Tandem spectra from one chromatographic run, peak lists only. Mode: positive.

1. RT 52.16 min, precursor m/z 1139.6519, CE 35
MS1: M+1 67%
strong (>30%): 1081.525 1121.529
medium (5-30%): 1082.438 1010.432
weak (<5%): 1053.500 1122.652

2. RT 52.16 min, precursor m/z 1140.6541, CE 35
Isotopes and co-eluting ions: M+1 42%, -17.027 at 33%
strong (>30%): 1082.543 1122.579 1081.715
medium (5-30%): 1083.492 1121.635 1054.633
weak (<5%): 1011.599 1123.634

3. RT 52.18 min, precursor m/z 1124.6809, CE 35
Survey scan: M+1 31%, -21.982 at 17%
strong (>30%): 1066.549 1065.526
medium (5-30%): 1106.586 1105.557 995.508 994.521 1037.669 1038.625 1067.603
weak (<5%): 864.431

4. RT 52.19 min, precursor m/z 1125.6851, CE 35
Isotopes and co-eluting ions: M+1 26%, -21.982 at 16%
strong (>30%): 1067.525 1066.481
medium (5-30%): 1107.563 1106.632 996.542 995.538 1039.582
weak (<5%): 1068.502 1038.572 1097.606

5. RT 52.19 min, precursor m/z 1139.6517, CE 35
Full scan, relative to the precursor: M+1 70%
strong (>30%): 1081.488 1121.470
medium (5-30%): 1082.598
weak (<5%): 1010.451 1053.493 1122.634

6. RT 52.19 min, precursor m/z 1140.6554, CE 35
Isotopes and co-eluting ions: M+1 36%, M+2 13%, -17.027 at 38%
strong (>30%): 1082.533 1081.532 1122.564
medium (5-30%): 1121.508
weak (<5%): 1083.606 1054.575 1010.468 1011.557 1053.518

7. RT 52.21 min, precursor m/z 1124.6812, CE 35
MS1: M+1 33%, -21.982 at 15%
strong (>30%): 1066.582 1065.609
medium (5-30%): 1106.570 1105.556 995.537 994.512 1038.584 1067.652
weak (<5%): 864.569 1037.607

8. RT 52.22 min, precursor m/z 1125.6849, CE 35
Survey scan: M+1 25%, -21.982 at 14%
strong (>30%): 1067.526 1066.511
medium (5-30%): 1107.560 1106.534 996.457 995.575 1039.526 1038.555
weak (<5%): 1068.443 864.500

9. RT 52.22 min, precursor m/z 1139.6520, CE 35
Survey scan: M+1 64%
strong (>30%): 1081.496 1121.486
medium (5-30%): 1082.585
weak (<5%): 1010.496 1053.533 1122.496

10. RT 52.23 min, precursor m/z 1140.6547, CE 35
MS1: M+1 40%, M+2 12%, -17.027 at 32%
strong (>30%): 1082.503 1081.552 1122.535
medium (5-30%): 1121.617 1083.475
weak (<5%): 1054.516 1011.472 1010.480 1053.501

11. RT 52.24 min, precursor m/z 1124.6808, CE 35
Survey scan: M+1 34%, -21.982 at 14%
strong (>30%): 1066.555 1065.553
medium (5-30%): 1106.605 1105.587 994.583 995.551 1038.600 1037.612
weak (<5%): 1067.522 863.443

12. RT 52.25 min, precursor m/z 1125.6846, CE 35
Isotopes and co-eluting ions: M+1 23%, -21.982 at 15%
strong (>30%): 1067.616 1066.721 1107.598
medium (5-30%): 1106.602 996.570 1039.597 995.596
weak (<5%): 1068.551 1065.668 1097.595

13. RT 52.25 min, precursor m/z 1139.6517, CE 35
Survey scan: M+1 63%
strong (>30%): 1081.463 1121.469
medium (5-30%): 1082.542 1010.418 1053.505
weak (<5%): 1122.598

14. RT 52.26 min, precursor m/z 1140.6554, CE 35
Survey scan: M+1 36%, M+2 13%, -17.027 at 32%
strong (>30%): 1082.511 1122.506 1081.607
medium (5-30%): 1121.476 1083.588 1011.478 1054.609

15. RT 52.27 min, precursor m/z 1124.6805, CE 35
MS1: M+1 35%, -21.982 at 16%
strong (>30%): 1066.532 1065.560
medium (5-30%): 1106.573 1105.614 995.526 1038.583 994.534
weak (<5%): 1067.650 1096.523 864.455

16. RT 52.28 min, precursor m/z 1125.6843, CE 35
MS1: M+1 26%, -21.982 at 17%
strong (>30%): 1067.544 1066.552
medium (5-30%): 1107.641 1106.745 996.564 1039.555 1068.551
weak (<5%): 995.594 1097.609

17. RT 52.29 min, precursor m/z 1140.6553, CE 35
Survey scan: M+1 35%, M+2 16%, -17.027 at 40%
strong (>30%): 1082.539 1081.677 1122.507
medium (5-30%): 1121.482 1083.494 1011.588
weak (<5%): 1054.622 1123.601 1112.629

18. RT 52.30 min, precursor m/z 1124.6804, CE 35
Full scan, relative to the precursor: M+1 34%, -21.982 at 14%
strong (>30%): 1066.591 1065.684
medium (5-30%): 1106.587 995.547 1067.639 1105.745 1038.636
weak (<5%): 864.459 1096.578

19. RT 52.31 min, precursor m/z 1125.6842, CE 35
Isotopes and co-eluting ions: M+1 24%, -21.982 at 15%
strong (>30%): 1067.548 1066.517
medium (5-30%): 1107.572 1106.572 996.560 1039.533 995.518
weak (<5%): 1068.495 1038.488 1097.571

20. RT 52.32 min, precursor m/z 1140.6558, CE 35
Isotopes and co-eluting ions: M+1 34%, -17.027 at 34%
strong (>30%): 1082.506 1081.555 1122.546
medium (5-30%): 1121.585
weak (<5%): 1054.600 1011.612 1083.479 1010.456

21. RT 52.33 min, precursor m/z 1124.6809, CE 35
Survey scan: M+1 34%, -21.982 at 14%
strong (>30%): 1066.528 1065.598
medium (5-30%): 1106.565 995.534 1105.717 1038.568 1067.671
weak (<5%): 1096.564 864.416

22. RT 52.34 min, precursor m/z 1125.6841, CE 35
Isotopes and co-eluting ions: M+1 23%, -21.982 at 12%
strong (>30%): 1067.551 1066.616
medium (5-30%): 1107.560 1106.519 1065.829 995.507 996.508 1038.470 1039.560
weak (<5%): 864.458

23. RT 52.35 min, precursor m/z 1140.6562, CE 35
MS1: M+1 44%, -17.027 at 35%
strong (>30%): 1082.555 1122.494 1081.673
medium (5-30%): 1121.502 1083.475 1011.549 1054.625

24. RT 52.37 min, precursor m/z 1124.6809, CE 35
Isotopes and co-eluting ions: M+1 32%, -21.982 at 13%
strong (>30%): 1066.574
medium (5-30%): 1106.551 1065.641 1067.533 995.535 1038.526
weak (<5%): 864.568 1096.489

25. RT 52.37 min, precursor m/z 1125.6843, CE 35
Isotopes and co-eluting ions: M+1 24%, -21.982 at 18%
strong (>30%): 1067.570 1066.617 1107.614
medium (5-30%): 1106.619 996.544 995.562 1068.538 1039.594 1038.715 1065.591

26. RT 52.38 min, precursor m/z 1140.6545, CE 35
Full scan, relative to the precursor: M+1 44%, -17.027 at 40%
strong (>30%): 1082.535 1081.636 1122.557
medium (5-30%): 1121.648 1083.582 1011.598 1054.559
weak (<5%): 1112.498 1010.477

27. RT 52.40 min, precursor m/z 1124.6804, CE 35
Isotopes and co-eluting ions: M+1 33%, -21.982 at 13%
strong (>30%): 1066.532 1065.563
medium (5-30%): 1106.583 1105.537 995.518 1067.617 1038.587 994.532
weak (<5%): 1096.527 1037.534

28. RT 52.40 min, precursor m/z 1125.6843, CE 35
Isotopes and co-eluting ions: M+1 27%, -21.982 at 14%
strong (>30%): 1067.545 1066.711
medium (5-30%): 1107.602 1106.653 1065.956 996.561 1068.527 995.781 1039.622
weak (<5%): 1097.544

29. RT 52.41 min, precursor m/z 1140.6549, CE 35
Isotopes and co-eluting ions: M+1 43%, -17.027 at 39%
strong (>30%): 1082.508 1081.512 1122.536
medium (5-30%): 1121.502 1083.543 1054.497
weak (<5%): 1011.526 1010.448

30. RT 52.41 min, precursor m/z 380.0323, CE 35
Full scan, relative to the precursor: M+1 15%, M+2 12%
strong (>30%): 311.978
medium (5-30%): 310.999 310.041

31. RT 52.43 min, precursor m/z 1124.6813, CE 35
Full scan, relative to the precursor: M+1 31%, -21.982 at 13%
strong (>30%): 1066.568 1065.718
medium (5-30%): 1106.615 995.551 1067.547 1038.544 1105.737
weak (<5%): 864.451

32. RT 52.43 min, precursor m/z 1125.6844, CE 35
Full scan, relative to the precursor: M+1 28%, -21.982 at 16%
strong (>30%): 1067.590 1066.770 1107.532
medium (5-30%): 1065.994 1106.500 996.524 1039.561 1068.554 995.664
weak (<5%): 1097.485

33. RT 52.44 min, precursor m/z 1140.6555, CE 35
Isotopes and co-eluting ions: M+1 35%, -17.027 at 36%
strong (>30%): 1082.517 1081.549 1122.528
medium (5-30%): 1121.530 1083.534 1011.493
weak (<5%): 1054.582 1010.426 1112.621

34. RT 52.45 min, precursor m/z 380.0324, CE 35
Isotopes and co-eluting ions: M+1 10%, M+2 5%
strong (>30%): 311.963
medium (5-30%): 311.017
weak (<5%): 310.014

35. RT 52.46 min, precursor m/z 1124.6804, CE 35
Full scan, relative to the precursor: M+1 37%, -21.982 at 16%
strong (>30%): 1066.561 1065.696
medium (5-30%): 1106.562 995.493 1067.544 1038.589 1105.763
weak (<5%): 864.446

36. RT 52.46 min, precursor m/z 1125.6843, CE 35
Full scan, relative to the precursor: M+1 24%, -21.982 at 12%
strong (>30%): 1067.553 1066.683
medium (5-30%): 1107.557 996.541 1068.526 1039.538
weak (<5%): 1106.654 1097.625 865.515 995.729

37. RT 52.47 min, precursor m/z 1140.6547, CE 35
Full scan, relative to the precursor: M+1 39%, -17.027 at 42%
strong (>30%): 1082.500 1081.514 1122.524 1121.497
weak (<5%): 1054.550 1053.558 1010.569 1011.580 1083.587

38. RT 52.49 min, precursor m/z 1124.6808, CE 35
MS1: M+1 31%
strong (>30%): 1066.554 1065.549
medium (5-30%): 1106.536 995.507 1067.645 1105.572 1038.546
weak (<5%): 1096.632

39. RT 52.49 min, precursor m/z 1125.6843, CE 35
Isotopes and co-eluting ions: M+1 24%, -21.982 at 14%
strong (>30%): 1067.601
medium (5-30%): 1066.732 1107.611 996.555 1106.957 1039.652 1068.597

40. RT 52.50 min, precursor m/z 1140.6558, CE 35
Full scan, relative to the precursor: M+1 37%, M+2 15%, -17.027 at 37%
strong (>30%): 1082.484 1081.478 1122.520
medium (5-30%): 1121.516 1083.490
weak (<5%): 1011.483 1054.478

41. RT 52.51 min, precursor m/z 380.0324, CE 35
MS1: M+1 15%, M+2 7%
strong (>30%): 311.995 311.193
medium (5-30%): 309.994

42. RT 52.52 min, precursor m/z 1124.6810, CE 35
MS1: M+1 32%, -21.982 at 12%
strong (>30%): 1066.616 1065.743 1106.572
medium (5-30%): 995.543 1105.587 1038.557 1067.536
weak (<5%): 864.474 994.497 1096.636

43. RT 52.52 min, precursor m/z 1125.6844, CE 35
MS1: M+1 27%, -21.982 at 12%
strong (>30%): 1067.610 1066.732 1107.578
medium (5-30%): 1106.512 1065.943 996.510 1039.562 995.559 1068.612 1038.577

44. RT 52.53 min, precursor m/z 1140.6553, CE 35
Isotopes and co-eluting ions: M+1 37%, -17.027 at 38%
strong (>30%): 1082.539 1081.602 1122.546 1121.554
medium (5-30%): 1010.547
weak (<5%): 1054.468 1011.568 1083.527 1053.565 1112.604

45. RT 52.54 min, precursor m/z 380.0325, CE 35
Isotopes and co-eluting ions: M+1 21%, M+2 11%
strong (>30%): 311.975 311.117
medium (5-30%): 310.010

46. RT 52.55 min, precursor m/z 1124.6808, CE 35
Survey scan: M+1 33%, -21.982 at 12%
strong (>30%): 1066.557 1065.601
medium (5-30%): 1106.575 1105.568 994.532 995.533 1067.613 1038.584
weak (<5%): 1037.577 864.438

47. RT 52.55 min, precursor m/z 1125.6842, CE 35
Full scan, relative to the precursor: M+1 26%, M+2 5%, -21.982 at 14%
strong (>30%): 1067.586 1066.715 1107.555
medium (5-30%): 1106.529 1065.951 996.523 995.489 1039.594
weak (<5%): 1038.592 1068.608

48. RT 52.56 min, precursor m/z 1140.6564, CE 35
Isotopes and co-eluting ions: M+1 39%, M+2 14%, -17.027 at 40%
strong (>30%): 1082.472 1081.496 1122.536
medium (5-30%): 1121.584 1083.502
weak (<5%): 1011.493 1054.524 1010.499

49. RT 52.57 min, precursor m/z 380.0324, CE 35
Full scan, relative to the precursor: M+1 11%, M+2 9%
strong (>30%): 312.000 311.161
medium (5-30%): 310.139

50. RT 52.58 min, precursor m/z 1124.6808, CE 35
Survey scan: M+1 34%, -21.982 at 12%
strong (>30%): 1066.557
medium (5-30%): 1106.622 1065.759 995.487 1067.531 1105.967 1038.499
weak (<5%): 1096.586 864.429

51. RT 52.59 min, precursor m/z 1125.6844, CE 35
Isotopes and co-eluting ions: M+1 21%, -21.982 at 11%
strong (>30%): 1067.546 1066.653
medium (5-30%): 1107.596 1106.577 996.547 1039.607 995.562 1065.656
weak (<5%): 1038.643 1068.608

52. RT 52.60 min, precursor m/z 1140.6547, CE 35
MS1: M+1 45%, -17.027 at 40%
strong (>30%): 1082.503 1081.547 1122.487
medium (5-30%): 1121.494 1083.446 1011.437 1054.523
weak (<5%): 1053.510 1010.475

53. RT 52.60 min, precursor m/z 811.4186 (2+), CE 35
strong (>30%): 680.042 736.977 736.327
medium (5-30%): 666.045 1164.466 722.557 1165.508 788.553 680.973 1221.449

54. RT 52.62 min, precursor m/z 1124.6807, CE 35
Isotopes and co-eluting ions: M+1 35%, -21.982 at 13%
strong (>30%): 1066.571
medium (5-30%): 1065.589 1106.592 995.508 1105.714 1038.538 1067.551
weak (<5%): 994.536 1096.628 864.384

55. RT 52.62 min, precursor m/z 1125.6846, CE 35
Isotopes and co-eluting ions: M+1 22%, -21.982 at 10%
strong (>30%): 1067.527 1066.485
medium (5-30%): 1107.607 1106.617 996.493 1039.593 1068.512
weak (<5%): 995.490 1097.533

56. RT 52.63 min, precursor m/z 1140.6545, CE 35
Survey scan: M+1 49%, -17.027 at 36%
strong (>30%): 1082.537 1081.637 1122.556
medium (5-30%): 1121.558 1083.585
weak (<5%): 1011.501 1054.548

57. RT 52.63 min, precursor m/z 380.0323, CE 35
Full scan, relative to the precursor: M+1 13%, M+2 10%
strong (>30%): 311.935 311.132
medium (5-30%): 310.186

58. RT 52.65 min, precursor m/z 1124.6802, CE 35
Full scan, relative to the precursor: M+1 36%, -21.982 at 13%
strong (>30%): 1066.580 1065.681
medium (5-30%): 1106.588 1067.543 995.514 1038.517 1105.729
weak (<5%): 864.413 1096.571 994.557

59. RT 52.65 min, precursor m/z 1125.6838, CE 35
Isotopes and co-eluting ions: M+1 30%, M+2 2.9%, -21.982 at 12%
strong (>30%): 1067.556 1066.570
medium (5-30%): 1107.540 1106.566 996.533 1039.611 995.580
weak (<5%): 1068.594 1038.738 864.615

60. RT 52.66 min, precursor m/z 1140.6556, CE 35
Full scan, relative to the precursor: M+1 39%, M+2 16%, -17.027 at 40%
strong (>30%): 1082.588 1081.734 1122.546
medium (5-30%): 1121.572 1083.506 1011.618 1054.661
weak (<5%): 1112.559

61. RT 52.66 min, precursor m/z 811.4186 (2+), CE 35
strong (>30%): 736.598 680.065
medium (5-30%): 737.556 1165.487 1164.462 722.647 666.539 788.116 680.971 1222.546

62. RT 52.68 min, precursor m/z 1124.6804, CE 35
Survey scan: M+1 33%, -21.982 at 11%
strong (>30%): 1066.556 1065.574
medium (5-30%): 1106.631 1105.720 995.526 1067.639 1038.557
weak (<5%): 864.564 1096.655 994.490

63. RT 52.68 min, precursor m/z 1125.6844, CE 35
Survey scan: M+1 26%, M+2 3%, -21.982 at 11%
strong (>30%): 1067.547 1066.541
medium (5-30%): 1107.545 1106.498 996.548 1039.715
weak (<5%): 1068.622 1097.634 995.638

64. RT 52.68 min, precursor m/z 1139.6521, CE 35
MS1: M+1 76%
strong (>30%): 1081.493 1121.527
medium (5-30%): 1082.541 1122.534
weak (<5%): 1053.540 1010.424

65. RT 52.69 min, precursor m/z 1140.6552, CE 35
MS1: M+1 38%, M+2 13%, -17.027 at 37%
strong (>30%): 1082.497 1122.572
medium (5-30%): 1081.511 1121.659 1083.495 1054.429
weak (<5%): 1011.504

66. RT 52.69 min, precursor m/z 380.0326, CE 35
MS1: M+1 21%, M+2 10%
strong (>30%): 311.960
medium (5-30%): 311.054 310.053

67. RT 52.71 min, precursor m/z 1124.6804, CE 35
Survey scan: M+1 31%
strong (>30%): 1066.553 1065.563
medium (5-30%): 1106.623 1105.741 995.528 1067.658 1038.519
weak (<5%): 994.571 1096.561 864.505

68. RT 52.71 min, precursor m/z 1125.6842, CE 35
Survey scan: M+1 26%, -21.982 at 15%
strong (>30%): 1067.562 1066.659
medium (5-30%): 1107.677 1106.831 1065.934 996.661 1039.552 1068.635 995.520
weak (<5%): 1097.587

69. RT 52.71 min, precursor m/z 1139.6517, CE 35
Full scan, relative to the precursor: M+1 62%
strong (>30%): 1081.506 1121.552
medium (5-30%): 1082.484 1010.500
weak (<5%): 1122.622 1053.479

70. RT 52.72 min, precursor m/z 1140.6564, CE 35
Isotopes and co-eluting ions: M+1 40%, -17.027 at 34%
strong (>30%): 1082.477 1081.479 1122.526
medium (5-30%): 1121.486 1083.557
weak (<5%): 1054.473 1011.515 1010.445

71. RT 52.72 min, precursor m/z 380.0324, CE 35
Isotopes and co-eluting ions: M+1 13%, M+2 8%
strong (>30%): 311.995 311.154
medium (5-30%): 310.041

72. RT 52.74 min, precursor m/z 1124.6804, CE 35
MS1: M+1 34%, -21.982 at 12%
strong (>30%): 1066.559 1065.575
medium (5-30%): 1106.596 1105.620 995.582 1067.521 1038.635
weak (<5%): 1096.662 994.603 864.458

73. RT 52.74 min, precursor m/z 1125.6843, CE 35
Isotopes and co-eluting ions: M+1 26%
strong (>30%): 1067.517
medium (5-30%): 1107.595 1066.509 996.510 1039.533 1106.737
weak (<5%): 1068.617 995.670 1097.575

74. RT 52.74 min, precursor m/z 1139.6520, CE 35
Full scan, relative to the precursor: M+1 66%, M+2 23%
strong (>30%): 1081.490 1121.497
medium (5-30%): 1082.573
weak (<5%): 1010.494 1053.482 1122.570

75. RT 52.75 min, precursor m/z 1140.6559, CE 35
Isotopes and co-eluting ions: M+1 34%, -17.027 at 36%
strong (>30%): 1082.529 1081.633 1122.529
medium (5-30%): 1121.638 1011.476 1054.502
weak (<5%): 1083.633 1010.484 1112.584 1053.475

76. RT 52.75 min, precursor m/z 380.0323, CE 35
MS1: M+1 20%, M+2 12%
strong (>30%): 311.983 311.182
medium (5-30%): 309.996

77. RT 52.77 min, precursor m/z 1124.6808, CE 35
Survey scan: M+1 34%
strong (>30%): 1066.563 1065.698
medium (5-30%): 1106.522 995.524 1067.647 1038.588
weak (<5%): 1105.516 864.428 994.564

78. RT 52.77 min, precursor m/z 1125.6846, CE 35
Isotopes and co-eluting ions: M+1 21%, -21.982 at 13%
strong (>30%): 1067.552
medium (5-30%): 1107.542 1066.657 1039.545 1068.651 996.657
weak (<5%): 1097.619 865.521

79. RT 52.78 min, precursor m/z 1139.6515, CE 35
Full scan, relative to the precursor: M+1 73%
strong (>30%): 1081.512 1121.514
medium (5-30%): 1082.472 1010.448
weak (<5%): 1053.497 1122.596

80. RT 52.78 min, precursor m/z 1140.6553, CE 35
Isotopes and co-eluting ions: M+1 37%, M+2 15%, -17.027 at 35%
strong (>30%): 1082.503 1081.549 1122.547
medium (5-30%): 1121.552 1054.513 1011.481
weak (<5%): 1083.534 1010.504 1053.554

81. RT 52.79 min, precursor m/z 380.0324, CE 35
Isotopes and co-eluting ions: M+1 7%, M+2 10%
strong (>30%): 311.943
medium (5-30%): 311.139
weak (<5%): 310.089

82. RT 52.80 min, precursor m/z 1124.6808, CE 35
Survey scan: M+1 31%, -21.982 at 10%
strong (>30%): 1066.505 1065.476
medium (5-30%): 1106.553 1105.550 1067.468 995.532 1038.520
weak (<5%): 994.493 1096.506

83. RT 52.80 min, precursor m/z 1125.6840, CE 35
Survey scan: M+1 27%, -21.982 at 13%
strong (>30%): 1067.603 1066.839 1107.532
medium (5-30%): 996.523 1066.032 1039.617 1068.525 1106.499
weak (<5%): 1097.605 865.493

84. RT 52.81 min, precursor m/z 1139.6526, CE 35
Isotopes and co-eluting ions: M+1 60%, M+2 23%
strong (>30%): 1081.505 1121.568
medium (5-30%): 1082.471 1053.487 1010.461
weak (<5%): 1122.638

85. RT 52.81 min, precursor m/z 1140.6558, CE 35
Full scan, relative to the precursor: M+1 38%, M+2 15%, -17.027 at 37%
strong (>30%): 1082.535 1081.562 1122.534
medium (5-30%): 1121.582 1054.545
weak (<5%): 1011.554 1083.612 1010.537

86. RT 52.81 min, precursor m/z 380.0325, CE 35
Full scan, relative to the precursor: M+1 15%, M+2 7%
strong (>30%): 311.957
medium (5-30%): 310.991 310.000

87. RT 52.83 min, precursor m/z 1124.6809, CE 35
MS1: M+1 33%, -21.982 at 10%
strong (>30%): 1066.528 1065.525
medium (5-30%): 1106.526 1105.533 1067.573 995.677 994.757 1038.580
weak (<5%): 1037.578 864.405

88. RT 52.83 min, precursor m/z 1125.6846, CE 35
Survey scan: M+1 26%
strong (>30%): 1067.557 1066.573
medium (5-30%): 1107.637 1106.593 996.553 1039.524 1068.505 995.567
weak (<5%): 1065.520 1097.596

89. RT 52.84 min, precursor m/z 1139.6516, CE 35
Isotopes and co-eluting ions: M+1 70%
strong (>30%): 1081.484 1121.477
medium (5-30%): 1082.586
weak (<5%): 1053.473 1010.484 1122.467 1111.486

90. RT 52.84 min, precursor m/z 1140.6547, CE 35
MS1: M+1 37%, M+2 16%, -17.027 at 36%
strong (>30%): 1082.521 1081.561 1122.564
medium (5-30%): 1121.558 1054.608 1011.541
weak (<5%): 1083.591 1010.423

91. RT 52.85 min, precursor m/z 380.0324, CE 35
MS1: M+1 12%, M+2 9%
strong (>30%): 311.949 311.070
medium (5-30%): 309.976

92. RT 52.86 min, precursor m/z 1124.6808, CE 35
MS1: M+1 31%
strong (>30%): 1066.556 1065.558
medium (5-30%): 1106.558 1105.654 995.543 1067.575 1038.608
weak (<5%): 994.613 1096.574 864.428

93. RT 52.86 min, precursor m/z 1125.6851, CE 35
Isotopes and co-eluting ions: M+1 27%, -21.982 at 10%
strong (>30%): 1067.610 1066.799 1107.592
medium (5-30%): 1066.029 1106.561 996.619 1068.517
weak (<5%): 995.705 1039.088 1039.721

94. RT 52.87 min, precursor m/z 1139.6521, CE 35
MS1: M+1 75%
strong (>30%): 1081.461 1121.475
medium (5-30%): 1082.472 1053.503
weak (<5%): 1010.424

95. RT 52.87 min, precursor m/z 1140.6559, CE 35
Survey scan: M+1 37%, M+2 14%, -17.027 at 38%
strong (>30%): 1082.525 1081.631 1122.558
medium (5-30%): 1121.629 1083.620 1054.622 1011.559
weak (<5%): 1112.571 1010.465

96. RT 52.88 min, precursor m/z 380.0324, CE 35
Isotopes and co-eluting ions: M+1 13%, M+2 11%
strong (>30%): 311.953
medium (5-30%): 311.116 309.984

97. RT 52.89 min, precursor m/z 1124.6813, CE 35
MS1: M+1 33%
strong (>30%): 1066.570
medium (5-30%): 1065.716 1106.645 1105.996 1067.546 995.552 1038.651
weak (<5%): 1096.428 864.537

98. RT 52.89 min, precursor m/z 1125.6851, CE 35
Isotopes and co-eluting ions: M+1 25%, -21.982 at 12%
strong (>30%): 1067.559 1066.656
medium (5-30%): 1107.536 1106.635 996.629 1039.553 1068.546 995.654
weak (<5%): 865.597 1097.596

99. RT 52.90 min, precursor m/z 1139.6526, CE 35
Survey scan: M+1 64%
strong (>30%): 1081.492 1121.491
medium (5-30%): 1082.487
weak (<5%): 1010.585 1053.528 1122.580

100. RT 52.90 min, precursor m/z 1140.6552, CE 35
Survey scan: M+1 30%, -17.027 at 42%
strong (>30%): 1082.513 1081.521 1122.510 1121.491
weak (<5%): 1011.537 1083.569 1054.518 1010.480 1053.555

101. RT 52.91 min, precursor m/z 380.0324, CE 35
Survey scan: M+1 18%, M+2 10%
strong (>30%): 311.900
medium (5-30%): 311.067
weak (<5%): 309.919

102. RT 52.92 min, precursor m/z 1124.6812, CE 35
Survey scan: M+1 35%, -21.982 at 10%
strong (>30%): 1066.613 1065.762
medium (5-30%): 1106.586 995.577 1067.514 1105.594 1038.532
weak (<5%): 864.414

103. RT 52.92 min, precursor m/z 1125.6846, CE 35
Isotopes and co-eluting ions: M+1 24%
strong (>30%): 1067.553 1066.504
medium (5-30%): 1107.572 1106.533 996.593 1068.632 995.552 1039.555
weak (<5%): 864.455 1038.591

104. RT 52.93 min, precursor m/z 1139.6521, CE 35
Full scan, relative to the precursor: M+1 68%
strong (>30%): 1081.477 1121.475
medium (5-30%): 1082.612
weak (<5%): 1010.401 1053.474 1122.576

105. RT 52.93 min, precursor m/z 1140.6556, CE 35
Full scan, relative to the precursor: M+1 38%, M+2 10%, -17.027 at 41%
strong (>30%): 1082.490 1081.531 1122.512
medium (5-30%): 1121.514 1011.528 1083.495
weak (<5%): 1054.557 1010.453 1053.531 1112.541

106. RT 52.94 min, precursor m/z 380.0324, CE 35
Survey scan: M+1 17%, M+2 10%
strong (>30%): 311.995 311.177
medium (5-30%): 310.000

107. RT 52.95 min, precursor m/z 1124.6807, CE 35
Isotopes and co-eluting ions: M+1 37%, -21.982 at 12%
strong (>30%): 1066.531 1065.519
medium (5-30%): 1106.581 1105.579 995.547 1067.491 1038.578 994.505
weak (<5%): 1096.695 864.572

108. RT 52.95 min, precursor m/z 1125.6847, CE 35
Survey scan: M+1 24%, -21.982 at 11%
strong (>30%): 1067.587 1066.676
medium (5-30%): 1107.578 996.547 1068.590 1039.596
weak (<5%): 1106.644 995.544

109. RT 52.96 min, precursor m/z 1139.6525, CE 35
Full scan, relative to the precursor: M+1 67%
strong (>30%): 1081.483 1121.510
medium (5-30%): 1082.469
weak (<5%): 1122.604 1053.449 1010.545

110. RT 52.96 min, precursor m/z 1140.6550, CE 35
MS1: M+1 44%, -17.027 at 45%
strong (>30%): 1082.517 1081.526 1122.572
medium (5-30%): 1121.555 1083.490
weak (<5%): 1011.506 1054.444 1010.464

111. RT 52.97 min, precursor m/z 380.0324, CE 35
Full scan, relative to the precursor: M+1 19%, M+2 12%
strong (>30%): 311.994 311.200
medium (5-30%): 310.132

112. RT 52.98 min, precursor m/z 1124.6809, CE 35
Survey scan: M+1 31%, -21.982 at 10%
strong (>30%): 1066.561 1065.632
medium (5-30%): 1106.545 995.538 1067.493 1105.586 1038.551
weak (<5%): 864.351 1096.587 994.548

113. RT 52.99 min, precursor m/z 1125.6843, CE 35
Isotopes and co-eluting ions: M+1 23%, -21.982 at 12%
strong (>30%): 1067.536 1066.699 1107.424
medium (5-30%): 996.544 1068.574 1039.549
weak (<5%): 1097.584 995.725 865.488

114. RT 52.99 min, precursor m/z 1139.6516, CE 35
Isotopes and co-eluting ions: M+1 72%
strong (>30%): 1081.488 1121.504
medium (5-30%): 1082.602 1010.431
weak (<5%): 1122.602 1053.524 1111.461

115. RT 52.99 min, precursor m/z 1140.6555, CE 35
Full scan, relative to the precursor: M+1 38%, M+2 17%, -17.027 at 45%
strong (>30%): 1082.509 1081.516 1122.512
medium (5-30%): 1121.560 1083.524
weak (<5%): 1011.444 1054.512 1053.488 1010.375 1112.531

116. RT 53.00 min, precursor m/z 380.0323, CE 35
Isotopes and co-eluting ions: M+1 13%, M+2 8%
strong (>30%): 311.942 310.999
medium (5-30%): 310.060

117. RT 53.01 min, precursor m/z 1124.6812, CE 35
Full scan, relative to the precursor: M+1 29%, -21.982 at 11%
strong (>30%): 1066.512 1065.535
medium (5-30%): 1106.532 1105.531 995.533 994.510 1067.623 1038.519
weak (<5%): 1096.567 1037.464

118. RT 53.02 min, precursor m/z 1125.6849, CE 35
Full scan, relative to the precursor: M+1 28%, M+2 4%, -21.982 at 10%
strong (>30%): 1067.593 1066.718 1107.566
medium (5-30%): 1066.005 1106.577 996.508 995.567 1039.582 1068.555
weak (<5%): 1038.512

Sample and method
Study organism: Spinacia oleracea
Mass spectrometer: LTQ-FT (Thermo Fisher Scientific)
Sample: treatment: UV cut film; tissue: leaf; organism: Spinacia oleracea; cultivar: Nihon
